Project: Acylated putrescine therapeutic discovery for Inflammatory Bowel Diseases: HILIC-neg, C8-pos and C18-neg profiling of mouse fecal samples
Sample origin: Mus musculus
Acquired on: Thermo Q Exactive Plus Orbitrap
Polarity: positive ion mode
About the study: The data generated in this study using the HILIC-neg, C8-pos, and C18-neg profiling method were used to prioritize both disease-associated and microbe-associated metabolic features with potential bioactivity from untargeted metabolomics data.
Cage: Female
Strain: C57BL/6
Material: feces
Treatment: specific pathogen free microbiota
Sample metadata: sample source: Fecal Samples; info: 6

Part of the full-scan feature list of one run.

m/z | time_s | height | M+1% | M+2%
1054.298 | 730 | 7.1e5 | 103 | 105
912.688 | 730 | 3.2e5 | - | -
916.833 | 730 | 1.4e6 | 70 | 24
715.579 | 730 | 8.6e5 | 51 | 16
923.747 | 730 | 6.8e5 | - | -
761.576 | 730 | 3.3e5 | 62 | -
854.811 | 731 | 3.5e5 | 61 | 29
924.751 | 731 | 4.5e5 | - | -
709.669 | 731 | 1.8e6 | - | -
687.606 | 731 | 1.4e6 | 51 | -
385.383 | 731 | 4.0e5 | 37 | -
665.624 | 731 | 3.8e5 | - | -
661.590 | 733 | 3.6e5 | 49 | -
948.782 | 734 | 3.4e5 | 64 | -
852.802 | 734 | 1.1e6 | 59 | -
713.621 | 735 | 8.5e5 | 53 | -
857.758 | 735 | 3.7e5 | 69 | -
933.789 | 735 | 1.3e6 | 71 | 25
890.819 | 735 | 3.5e5 | 62 | -
831.723 | 738 | 1.6e6 | - | -
853.705 | 739 | 1.2e6 | 56 | 18
832.727 | 739 | 9.1e5 | 34 | -
431.352 | 739 | 9.1e5 | - | -
883.773 | 740 | 8.7e5 | 61 | 20
842.776 | 740 | 5.6e5 | 60 | 26
847.731 | 740 | 4.0e5 | 57 | -
679.639 | 743 | 6.2e5 | - | -
710.681 | 743 | 1.2e6 | 58 | -
399.400 | 743 | 8.3e5 | - | -
717.595 | 743 | 5.2e5 | 52 | -
670.650 | 744 | 9.4e5 | 51 | 12
698.673 | 744 | 8.1e5 | - | -
680.643 | 744 | 3.2e5 | - | -
675.606 | 744 | 1.6e6 | 45 | 11
918.849 | 745 | 3.8e5 | - | -
909.789 | 745 | 1.8e6 | 60 | 20
423.399 | 747 | 1.9e6 | 35 | -
727.637 | 748 | 6.1e5 | - | -
722.682 | 748 | 5.0e5 | 52 | 19
728.641 | 748 | 3.2e5 | 27 | -
930.850 | 751 | 1.5e6 | 72 | 23
935.805 | 751 | 8.1e5 | 64 | -
684.667 | 751 | 4.0e5 | - | -
689.622 | 751 | 4.9e5 | - | -
880.834 | 756 | 4.9e5 | - | -
961.821 | 757 | 3.5e5 | - | -
844.791 | 757 | 3.4e5 | 69 | 23
677.621 | 757 | 3.2e5 | 51 | -
956.865 | 758 | 5.1e5 | 70 | 23
921.863 | 759 | 6.3e5 | 41 | -
925.815 | 759 | 5.4e5 | - | -
920.860 | 760 | 8.7e5 | - | -
926.818 | 760 | 4.1e5 | 34 | 10
906.850 | 761 | 4.6e5 | 69 | 22
703.637 | 764 | 1.0e6 | 53 | 16
698.682 | 764 | 7.6e5 | 49 | 16
399.399 | 764 | 4.0e5 | 35 | -
932.865 | 767 | 6.0e5 | - | -
937.821 | 767 | 3.7e5 | 73 | 23
933.869 | 768 | 3.8e5 | - | -
922.875 | 769 | 7.6e5 | 80 | 26
927.831 | 769 | 4.8e5 | 70 | 23
397.383 | 771 | 3.5e5 | 37 | -
408.309 | 771 | 6.9e5 | - | -
938.777 | 771 | 3.3e5 | - | -
958.882 | 774 | 3.7e5 | 61 | 25
353.266 | 776 | 3.8e5 | - | -
409.383 | 781 | 3.3e5 | 40 | -
984.897 | 782 | 3.4e5 | 67 | -
306.277 | 789 | 6.4e5 | - | -
296.220 | 791 | 1.3e6 | - | -
449.154 | 792 | 4.7e5 | - | -
960.897 | 792 | 3.4e5 | - | -
278.246 | 794 | 4.3e5 | - | -
417.369 | 795 | 5.0e5 | - | -
988.922 | 802 | 1.3e6 | 77 | -
993.877 | 802 | 9.0e5 | 70 | 26
990.929 | 803 | 3.7e5 | - | -
370.388 | 804 | 4.7e5 | - | -
361.327 | 807 | 7.4e5 | - | -
344.876 | 807 | 3.9e5 | - | -
304.285 | 807 | 4.7e5 | - | -
369.384 | 811 | 1.8e6 | - | -
237.075 | 811 | 1.3e6 | - | -
288.922 | 811 | 1.0e6 | - | -
220.935 | 812 | 8.4e5 | - | -
409.383 | 812 | 5.4e5 | - | -
418.880 | 812 | 4.7e5 | 9 | -
282.905 | 813 | 1.5e6 | - | -
990.938 | 813 | 1.2e6 | 80 | 33
243.215 | 813 | 8.9e5 | - | -
995.893 | 813 | 8.1e5 | 77 | 29
246.944 | 813 | 5.2e5 | - | -
412.863 | 814 | 3.4e5 | - | -
238.067 | 815 | 5.6e5 | - | -
350.893 | 815 | 7.8e5 | 7 | -
326.931 | 819 | 3.8e5 | - | -
264.961 | 821 | 3.2e5 | - | -
366.030 | 821 | 3.5e5 | - | -
298.042 | 823 | 6.9e5 | 15 | -
222.995 | 831 | 5.3e5 | - | -
257.267 | 842 | 5.1e5 | - | -
409.383 | 849 | 5.1e5 | - | -
1061.940 | 857 | 3.8e5 | 81 | -
1056.984 | 858 | 1.8e6 | 81 | 34
282.905 | 865 | 4.3e5 | - | -
228.933 | 865 | 4.1e5 | 6 | -
426.321 | 888 | 7.7e5 | 26 | -
373.274 | 888 | 4.0e5 | - | -
